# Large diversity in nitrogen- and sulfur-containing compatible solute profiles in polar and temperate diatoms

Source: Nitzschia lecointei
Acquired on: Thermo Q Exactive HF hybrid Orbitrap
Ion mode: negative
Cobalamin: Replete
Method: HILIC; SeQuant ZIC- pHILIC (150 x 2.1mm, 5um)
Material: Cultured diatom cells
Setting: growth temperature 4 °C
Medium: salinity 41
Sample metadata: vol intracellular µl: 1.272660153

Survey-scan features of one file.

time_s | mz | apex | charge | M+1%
1204 | 193.073 | 1.8e5 | - | -
1204 | 185.083 | 1.4e5 | - | -
1204 | 164.082 | 1.1e5 | - | -
1204 | 98.955 | 1.1e5 | - | -
1205 | 227.456 | 2.2e5 | - | -
1205 | 191.057 | 1.4e5 | - | -
1206 | 213.073 | 2.0e5 | - | -
1206 | 76.003 | 1.5e5 | - | -
1206 | 135.030 | 1.2e5 | - | -
1206 | 84.008 | 1.2e5 | - | -
1206 | 108.039 | 1.1e5 | - | -
1208 | 61.004 | 4.3e5 | - | -
1208 | 60.957 | 2.7e5 | - | -
1208 | 123.901 | 7.9e4 | - | -
1210 | 132.983 | 6.7e5 | - | -
1210 | 61.005 | 2.0e5 | - | -
1211 | 72.992 | 1.8e5 | - | -
1211 | 115.075 | 1.2e5 | - | -
1211 | 135.944 | 1.2e5 | - | -
1212 | 60.869 | 6.0e5 | - | -
1212 | 61.017 | 3.6e5 | - | -
1212 | 61.027 | 3.3e5 | - | -
1212 | 230.967 | 1.2e5 | - | -
1212 | 249.970 | 1.1e5 | - | -
1213 | 123.055 | 7.2e5 | - | -
1213 | 133.051 | 6.9e5 | - | -
1213 | 162.067 | 6.6e5 | - | -
1213 | 159.067 | 6.3e5 | - | -
1213 | 121.040 | 6.2e5 | - | -
1213 | 108.019 | 5.8e5 | - | -
1213 | 189.078 | 5.6e5 | - | -
1213 | 116.024 | 5.2e5 | - | -
1213 | 93.008 | 5.0e5 | - | -
1213 | 146.035 | 4.9e5 | - | -
1213 | 187.062 | 4.9e5 | - | -
1213 | 94.004 | 4.6e5 | - | -
1213 | 152.046 | 4.6e5 | - | -
1213 | 137.035 | 4.4e5 | - | -
1213 | 119.024 | 4.3e5 | - | -
1213 | 173.046 | 4.3e5 | - | -
1213 | 67.029 | 4.0e5 | - | -
1213 | 144.056 | 3.7e5 | - | -
1213 | 172.062 | 3.6e5 | - | -
1213 | 164.046 | 3.5e5 | - | -
1213 | 150.030 | 3.0e5 | - | -
1213 | 127.050 | 2.9e5 | - | -
1213 | 205.073 | 2.7e5 | - | -
1213 | 94.029 | 2.7e5 | - | -
1213 | 138.030 | 2.7e5 | - | -
1213 | 179.057 | 2.5e5 | - | -
1213 | 134.071 | 2.4e5 | - | -
1213 | 216.089 | 2.4e5 | - | -
1213 | 108.056 | 2.4e5 | - | -
1213 | 160.062 | 2.1e5 | - | -
1213 | 117.019 | 2.1e5 | - | -
1213 | 142.040 | 2.1e5 | - | -
1213 | 165.078 | 1.9e5 | - | -
1213 | 193.073 | 1.8e5 | - | -
1213 | 61.010 | 1.8e5 | - | -
1213 | 60.974 | 1.6e5 | - | -
1213 | 98.035 | 1.5e5 | - | -
1213 | 174.078 | 1.4e5 | - | -
1213 | 141.001 | 1.3e5 | - | -
1213 | 165.019 | 1.2e5 | - | -
1213 | 129.030 | 1.2e5 | - | -
1214 | 123.019 | 2.6e5 | - | -
1214 | 227.452 | 2.1e5 | - | -
1215 | 283.265 | 2.1e5 | - | -
1216 | 69.008 | 1.8e5 | - | -
1216 | 96.056 | 1.8e5 | - | -
1216 | 200.058 | 1.4e5 | - | -
1217 | 61.017 | 5.9e5 | - | -
1217 | 60.979 | 3.0e5 | - | -
1217 | 112.039 | 1.4e5 | - | -
1218 | 184.062 | 2.0e5 | - | -
1219 | 60.957 | 3.0e5 | - | -
1219 | 107.037 | 1.3e5 | - | -
1221 | 162.078 | 9.0e4 | - | -
1222 | 214.934 | 1.0e5 | - | -
1225 | 128.034 | 1.4e5 | - | -
1227 | 238.949 | 2.0e5 | - | -
1227 | 208.950 | 1.3e5 | - | -
1228 | 179.057 | 1.4e5 | - | -
1228 | 173.977 | 8.3e4 | - | -
1230 | 198.956 | 1.1e5 | - | -
1230 | 98.035 | 1.0e5 | - | -
1231 | 115.075 | 1.4e5 | - | -
1231 | 134.071 | 1.1e5 | - | -
1233 | 110.043 | 2.5e5 | - | -
1233 | 94.004 | 1.8e5 | - | -
1233 | 205.073 | 1.1e5 | - | -
1233 | 141.001 | 1.0e5 | - | -
1234 | 61.027 | 3.1e5 | - | -
1235 | 136.939 | 1.4e5 | - | -
1235 | 192.972 | 1.2e5 | - | -
1236 | 272.925 | 1.3e5 | - | -
1237 | 64.000 | 1.5e5 | - | -
1238 | 72.992 | 1.8e5 | - | -
1240 | 172.976 | 3.0e5 | - | -
1240 | 61.005 | 2.4e5 | - | -
